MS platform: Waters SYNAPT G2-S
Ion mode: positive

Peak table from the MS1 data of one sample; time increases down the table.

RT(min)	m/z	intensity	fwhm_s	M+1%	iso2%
5.26	167.918	1.9e3	101	-	-
5.26	130.967	1.8e3	141	-	-
5.26	133.065	1.7e3	20	-	-
5.26	151.923	1.6e3	113	-	-
5.26	117.935	1.3e3	145	-	-
5.26	250.900	1.2e3	113	27	-
5.26	309.937	7.4e2	80	-	-
5.26	269.911	6.8e2	60	-	-
5.26	193.131	5.2e2	56	-	-
5.26	115.040	4.9e2	44	-	-
5.26	150.915	4.0e2	71	-	-
5.31	126.972	1.7e3	184	-	-
5.31	218.928	1.5e3	113	-	-
5.31	236.939	1.4e3	113	-	-
5.31	229.122	1.3e3	12	-	-
5.31	239.059	9.5e2	45	-	-
5.31	519.218	6.6e2	20	-	-
5.31	274.115	6.1e2	28	-	-
5.31	222.960	5.3e2	88	-	-
5.31	175.076	4.9e2	44	-	-
5.31	111.969	4.4e2	93	-	-
5.37	223.095	2.0e3	36	-	-
5.37	159.957	9.2e2	105	-	-
5.37	101.941	4.6e2	101	-	-
5.37	287.917	4.1e2	77	-	-
5.37	213.923	4.0e2	76	-	-
5.37	247.890	3.9e2	64	-	-
5.37	168.102	2.8e2	28	-	-
5.37	139.008	2.6e2	36	-	-
5.45	135.081	1.7e3	16	-	-
5.45	401.177	1.2e3	23	-	-
5.45	107.050	9.9e2	36	-	-
5.45	421.148	8.3e2	40	-	-
5.45	225.146	3.9e2	25	-	-
5.45	110.976	3.8e2	43	-	-
5.45	410.154	3.8e2	25	-	-
5.45	140.996	2.2e2	25	-	-
5.45	114.965	2.1e2	28	-	-
5.51	473.199	2.5e3	20	-	-
5.51	363.104	2.2e3	25	-	-
5.51	112.957	1.7e3	121	-	-
5.51	142.967	9.3e2	191	-	-
5.51	270.906	4.5e2	41	-	-
5.51	188.939	4.3e2	93	-	-
5.51	237.936	4.1e2	23	-	-
5.59	341.121	2.0e3	37	-	-
5.59	245.078	9.8e2	60	-	-
5.59	181.074	4.9e2	28	-	-
5.59	214.918	4.4e2	81	-	-
5.65	277.144	2.1e3	23	-	-
5.65	345.188	1.7e3	20	-	-
5.65	373.146	6.1e2	25	-	-
5.65	217.104	5.9e2	136	-	-
5.65	138.990	4.7e2	88	-	-
5.65	149.907	4.3e2	105	-	-
5.65	215.126	3.4e2	28	-	-
5.72	269.136	2.3e3	40	-	-
5.72	130.050	9.9e2	20	-	-
5.72	486.232	8.1e2	20	-	-
5.78	391.135	1.7e3	20	-	-
5.78	149.060	7.9e2	28	-	-
5.84	425.142	2.5e3	28	-	-
5.84	305.186	1.5e3	72	-	-
5.84	308.148	7.0e2	28	-	-
5.92	467.188	2.7e3	20	-	-
5.92	389.230	2.4e3	20	-	-
5.92	431.184	1.9e3	12	-	-
5.92	217.160	1.4e3	86	-	-
5.92	283.151	7.4e2	20	-	-
5.92	449.141	7.0e2	28	-	-
5.92	229.158	6.2e2	37	-	-
5.92	109.065	6.1e2	25	-	-
5.92	207.112	5.6e2	24	-	-
5.98	173.133	2.5e3	17	-	-
5.98	435.164	2.1e3	17	-	-
5.98	219.138	2.1e3	20	-	-
5.98	147.045	1.6e3	37	-	-
6.06	401.177	1.9e3	24	-	-
6.06	427.158	1.7e3	29	-	-
6.06	367.172	1.2e3	58	-	-
6.06	233.117	1.2e3	54	-	-
6.06	209.117	1.1e3	29	-	-
6.06	433.184	9.0e2	24	-	-
6.12	499.214	2.7e3	20	-	-
6.12	161.097	2.6e3	20	-	-
6.12	283.206	2.4e3	36	-	-
6.12	205.122	2.3e3	20	-	-
6.12	121.065	1.8e3	46	-	-
6.12	177.092	1.6e3	17	-	-
6.12	447.162	1.6e3	46	-	-
6.12	435.160	1.1e3	37	-	-
6.12	236.168	1.1e3	41	-	-
6.12	179.144	1.0e3	17	-	-
6.12	107.050	1.0e3	25	-	-
6.12	223.132	8.0e2	25	-	-
6.20	105.070	2.0e3	70	-	-
6.20	135.081	2.0e3	54	-	-
6.20	107.086	1.8e3	70	-	-
6.20	360.184	1.7e3	20	-	-
6.20	143.086	1.6e3	51	-	-
